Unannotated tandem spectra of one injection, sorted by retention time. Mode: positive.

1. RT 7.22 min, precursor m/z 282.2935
97.1021 17; 109.1022 21; 111.1170 28; 121.1017 15; 128.1069 22; 135.1171 23; 139.1095 20; 149.1316 36; 156.1381 14; 163.1462 19; 165.1642 13; 181.1580 15; 184.1700 14; 198.1841 15; 243.2314 66; 247.2414 100; 248.2445 16; 265.2517 93

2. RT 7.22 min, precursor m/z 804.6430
95.0895 19; 133.0869 30; 193.1192 19; 221.1380 23; 285.2726 26; 293.1773 41; 294.1770 24; 309.1868 19; 311.1894 100; 312.1936 31; 329.2000 20; 330.1921 20; 547.4030 69; 548.4042 45; 549.4206 28; 787.5791 87; 788.5824 31; 789.5847 22

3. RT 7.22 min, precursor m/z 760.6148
133.0864 32; 177.1123 32; 197.2220 8; 221.1390 11; 265.1635 12; 285.2769 17; 309.1914 14; 311.2095 9; 329.3044 22; 353.2112 8; 397.2442 8; 479.3191 8; 483.3410 8; 547.3320 9; 548.2649 6; 743.5526 100; 744.5517 49; 745.5519 10

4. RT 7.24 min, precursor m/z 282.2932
97.1043 15; 109.1022 34; 111.0797 25; 111.1184 26; 114.0928 26; 121.0980 20; 128.1099 16; 135.1153 18; 139.1090 26; 139.1458 16; 142.1221 17; 149.1318 25; 198.1868 16; 207.2052 20; 243.2312 100; 247.2419 80; 248.2427 32; 265.2509 81

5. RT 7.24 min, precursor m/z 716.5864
133.0839 23; 177.1119 13; 178.1152 6; 221.1399 9; 241.2552 6; 265.1671 6; 267.1790 5; 285.2788 20; 309.1932 11; 329.3050 9; 353.2219 6; 365.1378 6; 397.2419 6; 415.2490 7; 503.3081 14; 699.5250 100; 700.5295 44; 701.5284 6

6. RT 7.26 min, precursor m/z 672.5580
103.0437 6; 133.0865 23; 163.0725 10; 177.1138 12; 197.2303 5; 221.1365 12; 285.2811 9; 309.1864 10; 329.3065 17; 353.2147 9; 373.3355 7; 415.2517 9; 459.2752 6; 460.2753 6; 523.4161 6; 655.5018 100; 656.4974 42; 657.4996 14

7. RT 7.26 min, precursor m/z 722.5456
121.0979 47; 133.0880 47; 155.0023 53; 177.1181 47; 211.1043 49; 215.1478 43; 307.2571 42; 316.1642 45; 348.2203 49; 374.2812 49; 381.1091 100; 453.3183 47; 640.3428 47; 701.5234 57; 704.5549 45; 718.5454 98; 719.5516 49; 720.9450 45

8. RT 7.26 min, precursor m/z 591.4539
106.0792 9; 107.0521 9; 109.0985 8; 123.1216 8; 132.0935 8; 157.1037 9; 251.0209 8; 263.1541 9; 284.1857 9; 293.1990 8; 295.2727 9; 301.1684 9; 339.2257 9; 365.1325 11; 411.3629 100; 412.3642 27; 429.3728 10; 430.9025 8

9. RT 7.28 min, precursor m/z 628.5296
133.0853 47; 177.1147 14; 178.1145 12; 179.1270 7; 221.1367 18; 265.1645 16; 285.2803 26; 309.1903 8; 329.3043 11; 371.2281 8; 373.3309 9; 407.3357 8; 415.2526 27; 523.4122 9; 611.4717 100; 612.4748 36; 613.4805 8; 614.4937 8

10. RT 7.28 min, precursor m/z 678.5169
147.1120 3; 179.9849 3; 191.1788 3; 250.2309 3; 291.0954 3; 337.1014 73; 338.1076 16; 339.1111 3; 340.1162 6; 356.1646 3; 365.1354 100; 366.1409 31; 367.1403 8; 368.1365 3; 374.3429 4; 471.2372 5; 674.5337 5; 675.5305 9

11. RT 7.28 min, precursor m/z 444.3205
133.0879 11; 148.0613 5; 151.0983 17; 163.0202 5; 207.1736 5; 219.1414 6; 233.1576 6; 240.9178 5; 247.1259 5; 301.2513 5; 347.0488 6; 347.3141 100; 348.1239 5; 348.3167 23; 349.3161 10; 381.3540 5; 383.3174 8; 428.3350 6

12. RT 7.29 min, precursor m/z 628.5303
127.1472 4; 133.0859 23; 161.1156 4; 177.1109 14; 221.1389 15; 241.2493 6; 265.1699 5; 285.2765 14; 309.1919 7; 329.3051 14; 353.2210 4; 371.2260 7; 415.2543 20; 416.2585 5; 479.3899 5; 611.4721 100; 612.4749 42; 613.4778 11

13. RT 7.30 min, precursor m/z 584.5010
130.0788 3; 133.0851 14; 177.1127 13; 197.2263 4; 221.1382 10; 265.1659 5; 285.2780 10; 286.2802 5; 327.2065 3; 329.3018 7; 330.3052 3; 353.2202 5; 371.2273 15; 435.3715 6; 523.4196 5; 567.4457 100; 568.4475 38; 569.4504 6

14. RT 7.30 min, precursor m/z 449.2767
96.0907 5; 125.0998 5; 137.0922 5; 197.1327 7; 239.1510 6; 243.2258 5; 287.1972 5; 296.1694 7; 307.1818 5; 319.2407 5; 320.1331 5; 334.2964 5; 345.3065 5; 369.2973 100; 369.4312 6; 370.3014 37; 371.3005 13; 421.2741 6

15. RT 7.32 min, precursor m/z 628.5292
125.0975 32; 133.0872 35; 134.0915 22; 161.1218 26; 178.0854 23; 198.1418 24; 221.1359 39; 245.1366 23; 270.2779 39; 277.1853 23; 283.2582 32; 390.6909 26; 415.2423 43; 472.3578 23; 523.4346 24; 574.4138 24; 611.4705 100; 612.4872 64

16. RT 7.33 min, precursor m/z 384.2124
95.0469 6; 109.1048 8; 110.1019 6; 113.0613 6; 191.0221 6; 206.0818 7; 213.0096 6; 228.0879 7; 251.0915 14; 252.0986 10; 253.0897 6; 272.0664 100; 273.0730 40; 275.1337 7; 296.1394 7; 319.1572 12; 330.1755 7; 376.2343 7

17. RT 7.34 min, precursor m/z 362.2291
105.0338 39; 106.0372 9; 111.1182 4; 163.0755 100; 164.0798 19; 171.1361 3; 174.9812 3; 177.0653 7; 178.0761 3; 203.0723 16; 204.0781 8; 205.0811 3; 232.0766 29; 243.0971 8; 250.0865 34; 251.0774 8; 269.1031 3; 322.2390 4

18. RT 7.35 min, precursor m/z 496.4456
133.0856 16; 177.1117 12; 221.1390 3; 241.2508 3; 265.1671 3; 283.1756 30; 284.1767 4; 285.1816 2; 285.2790 10; 329.3026 5; 391.3411 3; 413.3228 11; 414.3263 8; 435.3686 2; 479.3947 100; 480.3973 27; 481.3987 6

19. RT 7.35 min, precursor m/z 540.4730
115.0574 5; 133.0852 19; 177.1125 30; 221.1384 12; 221.1801 5; 285.2787 23; 309.1896 6; 327.1987 33; 328.2014 10; 329.3054 18; 373.3406 6; 413.3117 6; 457.3534 5; 481.0008 5; 523.4202 100; 524.4207 29; 525.4256 5; 526.4249 6

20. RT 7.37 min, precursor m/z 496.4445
117.0898 3; 133.0860 20; 151.0986 3; 177.1121 11; 178.1128 3; 221.1369 6; 241.2538 4; 283.1743 30; 285.1841 3; 285.2780 18; 329.3052 6; 391.3383 4; 413.3235 20; 414.3256 13; 435.3677 4; 479.3938 100; 480.3973 32; 481.4015 6

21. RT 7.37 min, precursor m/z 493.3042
112.0866 4; 133.0878 9; 176.0374 5; 191.0413 4; 195.1860 6; 283.1742 15; 291.0106 4; 391.3513 5; 410.2383 4; 413.3237 100; 414.3285 32; 415.3293 5; 427.1589 7; 444.4046 5; 445.1775 9; 446.1752 4; 479.2798 5; 479.3950 79

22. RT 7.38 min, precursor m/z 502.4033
157.0963 57; 177.0863 63; 202.0936 54; 228.1269 57; 300.2650 54; 357.2848 51; 397.2698 63; 405.3757 63; 430.3579 54; 448.6777 66; 457.2173 63; 460.0363 77; 461.2610 63; 481.3490 54; 499.2818 66; 500.3842 100; 500.7713 57

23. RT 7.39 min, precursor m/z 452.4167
133.0845 24; 134.0891 5; 141.1634 6; 151.0969 6; 171.1126 4; 177.1149 8; 221.1366 6; 239.1479 24; 240.1519 4; 241.1523 4; 241.2541 7; 285.2790 11; 329.3040 6; 391.3479 5; 422.1639 4; 435.3678 100; 436.3692 28; 437.3700 5

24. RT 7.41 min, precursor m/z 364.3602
103.0700 8; 133.0850 46; 137.8264 9; 141.1640 10; 151.0964 100; 152.0950 8; 163.0729 15; 164.0769 10; 170.9957 9; 195.0666 8; 197.2281 10; 241.1895 8; 243.0986 12; 244.0636 8; 275.0393 8; 321.2260 8; 347.3166 83; 348.3177 28

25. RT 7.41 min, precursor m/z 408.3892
128.1561 8; 133.0851 15; 137.1270 8; 151.0889 8; 152.9963 8; 175.0022 9; 177.1102 9; 195.1202 40; 196.1292 8; 242.2560 9; 246.0994 8; 271.0539 9; 282.1281 9; 331.3073 10; 365.1353 13; 391.3413 100; 392.3454 17; 393.3639 9

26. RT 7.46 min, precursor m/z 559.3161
110.9715 73; 131.0693 62; 147.1167 68; 175.0968 62; 197.0125 62; 227.0589 62; 227.1637 62; 256.1471 62; 293.1751 62; 307.1675 62; 307.2106 70; 313.2153 62; 337.1048 86; 347.2153 68; 404.3193 62; 455.3469 100; 479.3535 62; 557.3236 68

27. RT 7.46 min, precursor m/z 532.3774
153.0872 6; 177.1140 6; 193.0610 6; 201.1308 5; 235.0925 6; 239.1472 16; 287.2004 6; 294.2042 7; 323.2461 7; 338.6947 6; 392.3469 6; 433.0844 5; 435.3672 100; 436.3702 37; 452.3932 35; 453.3941 7; 454.4084 7; 497.2310 5

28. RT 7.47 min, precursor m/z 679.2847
93.0702 4; 149.0646 4; 160.9929 3; 257.1250 4; 319.2013 3; 337.1054 62; 338.1065 15; 339.1049 7; 365.1354 100; 366.1370 26; 367.1359 7; 457.3478 11; 458.3580 4; 463.3856 4; 464.1178 4; 500.6553 3; 602.3221 4; 643.2794 3

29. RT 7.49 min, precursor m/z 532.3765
107.9675 9; 151.0082 8; 193.0722 9; 239.1444 14; 240.1499 7; 244.1723 7; 285.2896 7; 286.2812 7; 299.2392 10; 347.3193 7; 359.2191 7; 435.3667 100; 436.3724 29; 452.3960 29; 453.3932 8; 454.3986 11; 457.3415 11; 529.3491 9

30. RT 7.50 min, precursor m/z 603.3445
113.9744 17; 114.1082 18; 193.1663 20; 199.1255 18; 209.0296 18; 261.1066 47; 280.1546 18; 305.1431 21; 312.1364 17; 319.1982 30; 334.1563 21; 335.1600 17; 337.1017 26; 365.1334 100; 366.1334 37; 469.3658 19; 568.8567 18; 601.4097 21

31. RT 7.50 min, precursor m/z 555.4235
133.0839 17; 133.1056 9; 177.1153 10; 217.9893 11; 309.2810 100; 310.2791 19; 311.2939 13; 380.7411 12; 473.3225 9; 546.8837 59; 547.3804 19; 547.8851 19; 548.3817 12; 549.3506 14; 549.3972 14; 549.8643 17; 553.2725 14; 553.3484 14

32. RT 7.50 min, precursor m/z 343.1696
105.0343 54; 106.0391 12; 142.0746 6; 163.0757 100; 164.0809 26; 187.0854 5; 212.1661 5; 241.1434 6; 261.2195 5; 279.2254 4; 309.2030 6; 325.1976 5; 337.2112 5

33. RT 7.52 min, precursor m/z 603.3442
93.0723 19; 142.9376 53; 151.0359 34; 165.0117 20; 195.0603 35; 243.1171 25; 287.1450 33; 310.2829 25; 365.1372 100; 365.1976 21; 366.1453 21; 410.3435 21; 483.3642 69; 499.3714 23; 522.3347 20; 523.3635 26; 570.4038 23; 600.7772 19

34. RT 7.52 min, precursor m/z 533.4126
95.0866 9; 107.0852 9; 121.1016 8; 123.1129 9; 133.0919 16; 217.1154 10; 261.1263 12; 265.2505 15; 309.2777 100; 310.2845 33; 375.2094 9; 452.3936 15; 457.3485 16; 524.8725 25; 525.3755 39; 527.3472 18; 527.8520 15; 531.3643 15

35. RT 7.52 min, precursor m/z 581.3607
123.0930 5; 183.2139 4; 297.2753 4; 298.2051 4; 311.1816 4; 332.2130 4; 333.2068 4; 365.1824 4; 368.1980 4; 381.2341 4; 479.3847 4; 496.4154 5; 498.4349 6; 501.3756 100; 502.3772 34; 503.3817 10; 554.3719 4; 579.3865 7

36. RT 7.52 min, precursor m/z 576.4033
109.1041 8; 133.0848 14; 261.1144 8; 307.1969 14; 325.2030 12; 337.1035 21; 343.2126 12; 365.1339 10; 379.3302 8; 397.3451 8; 479.3972 58; 480.3935 26; 481.4007 16; 496.4206 100; 497.4187 25; 498.4260 10; 500.2946 8; 501.3681 26

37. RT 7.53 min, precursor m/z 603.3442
142.9359 74; 151.0334 49; 193.0515 37; 239.0880 49; 261.1098 68; 265.1029 48; 266.1076 32; 283.1132 52; 307.1932 53; 325.2092 35; 347.2505 38; 365.1341 64; 391.2764 39; 483.3643 100; 499.3617 42; 523.4061 48; 524.4263 43; 563.4407 33

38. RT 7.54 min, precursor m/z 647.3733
142.9419 13; 195.0556 18; 239.0884 11; 265.0994 29; 283.1169 13; 287.1501 14; 325.1961 17; 337.1042 100; 348.2095 13; 391.2833 18; 436.8338 10; 527.3879 74; 528.3966 42; 529.3975 12; 543.3967 18; 563.4240 11; 567.3819 11; 645.3964 11

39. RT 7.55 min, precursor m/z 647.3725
133.0207 9; 142.9394 18; 151.0336 11; 193.0460 12; 239.0878 14; 265.1028 15; 337.1066 100; 338.1041 10; 347.2598 13; 391.2763 10; 463.2791 9; 527.3915 74; 528.3981 34; 529.3953 9; 543.3849 24; 567.3885 9; 568.3965 9; 625.4485 10

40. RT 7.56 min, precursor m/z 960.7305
101.0632 5; 105.0655 5; 121.1046 6; 134.0869 8; 172.8415 6; 209.1531 5; 293.1992 5; 309.2784 100; 310.2807 38; 315.0517 6; 474.3650 6; 487.3230 5; 642.1106 5; 689.3119 7; 776.9421 5; 865.5679 5; 944.6660 7; 945.6831 6

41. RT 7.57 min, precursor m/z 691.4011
239.0862 23; 243.1295 11; 265.0983 11; 283.1106 12; 287.1397 13; 347.2611 14; 365.1346 100; 366.1375 24; 388.7986 11; 411.3062 14; 526.2815 10; 571.4181 72; 572.4217 35; 573.4172 11; 590.4200 19; 591.4503 23; 612.4908 11; 689.4921 16

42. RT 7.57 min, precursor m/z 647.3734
145.0524 9; 216.0237 9; 239.0892 22; 263.2284 9; 293.2059 9; 295.2284 9; 307.1467 9; 337.1028 100; 338.1074 9; 365.1364 9; 439.3596 9; 527.3901 52; 528.3961 26; 530.2758 9; 543.3865 11; 567.4396 17; 602.4055 13; 604.4128 9

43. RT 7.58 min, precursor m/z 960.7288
84.0813 9; 111.0805 8; 141.0690 10; 257.1506 8; 292.2669 10; 309.2779 100; 310.2801 26; 327.0107 8; 327.0898 8; 371.2370 9; 400.2397 9; 446.2214 9; 489.2604 8; 496.8854 9; 604.2614 12; 659.3350 8; 811.3782 9; 958.9879 11

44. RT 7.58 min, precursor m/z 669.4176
93.0376 7; 107.0894 6; 188.0165 7; 265.1571 7; 283.2626 32; 283.3216 7; 284.2656 21; 347.2600 10; 365.1379 7; 565.1583 7; 585.4717 13; 589.4290 100; 590.4288 51; 590.5178 9; 591.4384 21; 653.4827 17; 666.3174 7; 667.4338 12

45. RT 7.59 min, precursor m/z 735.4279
237.0724 20; 240.0853 12; 321.0728 12; 365.1327 19; 391.2766 15; 513.8438 12; 573.2371 15; 615.4451 100; 615.6740 14; 616.4496 45; 617.4451 24; 629.2766 13; 634.4518 25; 634.4674 27; 635.4567 25; 648.3683 12; 731.6054 13; 733.5321 12

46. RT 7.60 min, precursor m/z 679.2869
101.0552 3; 134.1053 3; 203.0899 3; 243.1016 3; 296.1550 4; 308.2560 3; 319.3116 3; 337.1054 66; 338.1082 8; 339.1107 4; 365.1352 100; 366.1405 30; 367.1385 4; 371.2793 3; 428.1870 3; 491.3386 3; 505.3515 3; 529.8181 4

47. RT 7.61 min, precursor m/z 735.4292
201.0717 23; 221.0810 23; 240.1068 23; 243.1140 37; 249.1156 22; 283.1141 35; 309.1282 22; 365.1312 29; 615.4434 100; 616.4448 29; 634.4578 71; 635.4617 26; 636.4675 24; 655.5091 32; 656.4831 36; 683.9659 22; 733.4512 29; 733.4890 29

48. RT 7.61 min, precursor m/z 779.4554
99.0465 28; 123.1216 30; 243.1233 23; 281.1670 27; 427.3644 24; 435.2723 27; 441.2205 27; 504.4623 27; 520.7721 30; 546.8735 26; 547.2875 28; 613.0422 24; 659.4681 100; 660.4778 57; 677.4928 33; 678.4814 70; 679.4874 27; 700.5339 37

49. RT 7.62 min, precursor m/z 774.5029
105.0659 6; 146.0960 6; 188.1011 6; 196.1233 5; 228.1930 6; 233.0727 9; 271.1750 6; 365.1312 8; 460.2666 6; 562.3729 6; 659.4793 12; 673.5114 6; 677.4789 100; 678.4835 54; 679.4846 10; 691.3596 6; 710.2190 7; 757.4491 6

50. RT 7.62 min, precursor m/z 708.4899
245.0680 4; 283.0941 3; 289.1108 3; 307.1363 4; 317.9523 4; 337.1123 4; 365.1353 100; 366.1381 26; 367.1411 9; 377.2261 4; 397.4006 3; 513.2625 4; 611.4815 5; 628.4999 12; 629.5087 15; 633.4575 4; 664.3020 4; 666.4973 4

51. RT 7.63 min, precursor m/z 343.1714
95.0894 4; 105.0338 35; 107.0439 4; 135.1149 5; 153.0898 5; 163.0749 100; 164.0790 13; 181.1391 4; 217.1855 4; 233.0909 4; 233.2272 4; 234.2367 4; 261.2205 5; 276.2542 4; 301.2085 4; 311.2865 4; 327.2014 5; 341.2788 5

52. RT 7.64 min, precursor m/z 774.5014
183.1006 7; 211.1303 8; 305.2088 7; 319.0842 6; 342.2464 7; 418.2958 7; 441.3123 7; 445.3776 12; 461.2909 8; 498.1406 7; 528.7339 8; 626.2623 7; 649.3152 7; 659.4734 14; 677.4791 100; 678.4773 43; 679.4780 11; 733.5535 7

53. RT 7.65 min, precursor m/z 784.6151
133.0849 11; 157.1212 7; 177.1102 11; 221.1479 7; 293.1379 6; 309.2775 100; 310.2814 23; 313.2155 6; 341.9081 6; 353.3056 7; 365.7789 7; 441.2235 24; 442.2282 12; 454.0342 6; 471.3012 8; 767.5558 18; 768.5500 9; 782.4655 9

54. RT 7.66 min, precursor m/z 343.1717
86.1063 5; 105.0329 56; 106.0367 12; 107.0378 4; 133.1032 5; 135.1134 4; 136.0465 6; 145.0645 5; 163.0752 100; 164.0781 17; 165.0777 5; 193.0888 5; 194.8528 6; 279.2350 8; 295.1855 6; 301.1512 7; 301.2120 5; 302.2115 4

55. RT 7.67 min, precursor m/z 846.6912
173.1573 84; 191.1458 39; 231.2010 100; 289.2379 59; 290.2514 39; 293.1696 64; 295.1965 62; 327.1907 39; 339.2863 59; 355.2705 39; 373.2642 75; 435.2130 51; 529.2797 39; 551.4400 44; 610.6177 44; 751.5081 51; 808.0057 48; 844.6132 69

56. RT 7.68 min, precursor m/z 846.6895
103.0559 23; 115.1124 23; 123.0400 22; 173.1512 37; 175.1417 23; 231.1950 100; 233.1749 37; 339.2902 35; 349.2453 24; 355.2525 37; 527.2949 23; 592.9849 28; 621.6882 29; 751.4960 48; 807.9856 25; 829.6366 23; 830.6304 23; 843.6312 29

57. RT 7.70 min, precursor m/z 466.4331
111.1163 6; 121.0630 7; 133.0856 21; 142.1670 6; 177.1082 17; 193.1137 7; 211.2386 7; 221.1407 7; 222.1483 7; 239.1515 26; 240.1574 11; 299.2970 7; 343.3216 6; 373.3243 7; 405.3479 10; 449.3851 100; 450.3861 29; 451.3913 9

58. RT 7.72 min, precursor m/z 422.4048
133.0854 25; 171.1423 10; 195.1234 64; 196.1239 11; 281.2339 8; 298.2256 8; 299.2973 11; 337.1084 12; 339.2944 11; 340.2869 10; 341.2875 18; 348.2280 8; 381.1973 10; 385.2354 7; 405.3561 100; 406.3610 38; 407.3352 9; 407.3714 8

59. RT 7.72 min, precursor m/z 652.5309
108.0895 7; 109.0986 6; 113.0613 5; 121.1024 6; 133.0906 7; 214.0295 7; 307.2724 6; 309.1469 5; 309.2803 40; 310.2848 14; 337.1052 100; 337.1892 6; 338.1066 31; 340.1165 9; 417.2314 6; 635.4740 12; 636.4575 7; 637.4786 7

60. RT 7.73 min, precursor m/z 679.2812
141.1116 3; 192.0238 3; 225.1665 3; 259.0675 3; 337.1069 53; 338.1080 20; 339.1089 5; 351.3132 3; 365.1348 100; 366.1368 27; 367.1438 9; 371.2265 2; 383.3293 3; 418.2108 4; 453.3356 3; 677.4171 2

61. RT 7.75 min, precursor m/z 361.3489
105.0337 27; 106.0361 4; 157.0216 3; 163.0753 100; 164.0790 15; 325.2514 2; 339.2206 2

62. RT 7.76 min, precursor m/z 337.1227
107.0716 50; 115.9720 70; 126.9120 63; 127.1451 77; 151.0993 57; 169.0511 67; 174.1877 80; 194.1345 67; 223.1034 77; 321.2053 50; 321.2901 67; 322.2129 100; 335.2314 67

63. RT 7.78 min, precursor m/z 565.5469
96.0848 10; 115.0809 11; 135.1165 12; 143.1088 13; 154.0484 10; 247.2423 22; 249.1219 12; 265.2520 100; 266.2495 13; 283.2619 52; 309.2802 40; 365.1366 18; 457.1240 13; 523.4225 10; 529.4956 24; 547.5024 12; 548.5059 13; 563.4084 11

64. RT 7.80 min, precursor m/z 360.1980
105.0333 44; 106.0361 6; 135.1158 2; 163.0751 100; 164.0781 11; 165.0857 3; 245.1646 3

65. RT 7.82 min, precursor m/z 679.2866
102.0330 3; 109.1276 2; 163.0253 2; 171.1205 3; 196.0704 2; 212.2065 2; 213.8927 3; 245.0213 3; 251.3015 3; 269.0248 2; 335.1802 3; 337.1042 50; 338.1068 14; 365.1348 100; 366.1398 15; 367.1418 5; 403.3047 2; 639.2516 2

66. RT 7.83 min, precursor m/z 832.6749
175.0996 42; 177.1101 36; 199.1198 42; 221.1388 39; 265.1677 36; 311.2762 36; 337.1036 40; 429.2863 34; 523.3629 46; 538.2914 37; 552.4645 34; 576.6127 40; 614.4858 36; 751.3895 37; 752.4036 36; 790.5913 37; 815.6060 100; 816.6183 34

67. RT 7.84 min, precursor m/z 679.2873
100.0842 4; 105.0680 4; 106.0322 3; 124.0855 4; 181.0991 3; 323.1785 3; 337.1052 65; 338.0550 3; 338.1136 17; 340.1090 4; 364.9504 3; 365.1350 100; 366.1372 25; 367.1541 6; 614.8210 4; 619.4394 3; 665.5687 4; 677.4836 4

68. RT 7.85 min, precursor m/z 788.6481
107.0501 12; 117.0925 17; 133.0881 16; 175.1469 12; 177.1098 12; 223.1480 12; 229.2063 12; 275.1548 12; 293.1345 14; 327.2122 14; 357.3365 15; 365.1394 16; 374.2639 15; 398.2415 12; 501.2298 21; 759.5762 13; 770.5758 12; 771.5820 100

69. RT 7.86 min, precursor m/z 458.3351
97.0991 4; 105.0700 4; 124.9863 4; 133.0845 7; 142.1148 4; 147.1144 4; 151.0948 22; 163.0761 4; 196.2180 3; 210.1550 4; 219.1709 3; 225.1694 3; 233.2002 3; 361.3300 100; 362.3334 17; 363.3394 4; 378.3602 8; 455.1979 4

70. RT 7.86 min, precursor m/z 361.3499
102.0149 3; 105.0337 28; 106.0352 6; 107.0707 2; 109.1027 2; 133.0803 5; 134.0869 2; 151.0938 3; 163.0751 100; 164.0793 13; 165.0805 3; 209.1473 3; 311.2024 2; 328.1769 2; 343.1594 2

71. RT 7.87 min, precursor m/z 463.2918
151.0962 3; 185.1351 2; 207.0334 3; 225.0454 2; 231.1957 2; 337.0996 2; 362.3311 4; 363.3367 5; 365.3340 2; 383.3120 100; 384.3158 22; 385.3174 5

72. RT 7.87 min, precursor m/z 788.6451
77.0250 45; 89.0574 47; 133.0858 100; 177.1192 51; 199.0300 53; 283.1777 55; 290.1700 53; 293.1957 51; 337.1233 47; 347.2637 49; 397.2421 45; 421.3229 47; 479.2370 57; 763.3291 47; 771.5886 96; 772.5974 60; 774.5771 47; 786.4648 47

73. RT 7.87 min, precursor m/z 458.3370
107.0727 6; 133.0869 10; 141.1115 6; 147.1144 6; 151.0968 38; 152.0967 9; 155.1014 6; 201.0773 7; 211.2420 6; 242.8475 6; 299.2908 17; 305.2436 6; 323.2642 6; 361.3303 100; 362.3331 25; 363.3387 10; 395.3263 6; 456.0277 7

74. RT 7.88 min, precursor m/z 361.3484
91.0727 4; 105.0329 51; 106.0393 8; 107.0707 7; 113.1310 4; 115.0552 4; 133.0813 3; 151.0966 9; 163.0752 100; 163.1421 4; 164.0772 23; 165.0805 7; 265.1838 3; 267.2081 3; 283.2614 3

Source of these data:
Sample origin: Homo sapiens
Instrument: maXis
Material: skin swab
Title: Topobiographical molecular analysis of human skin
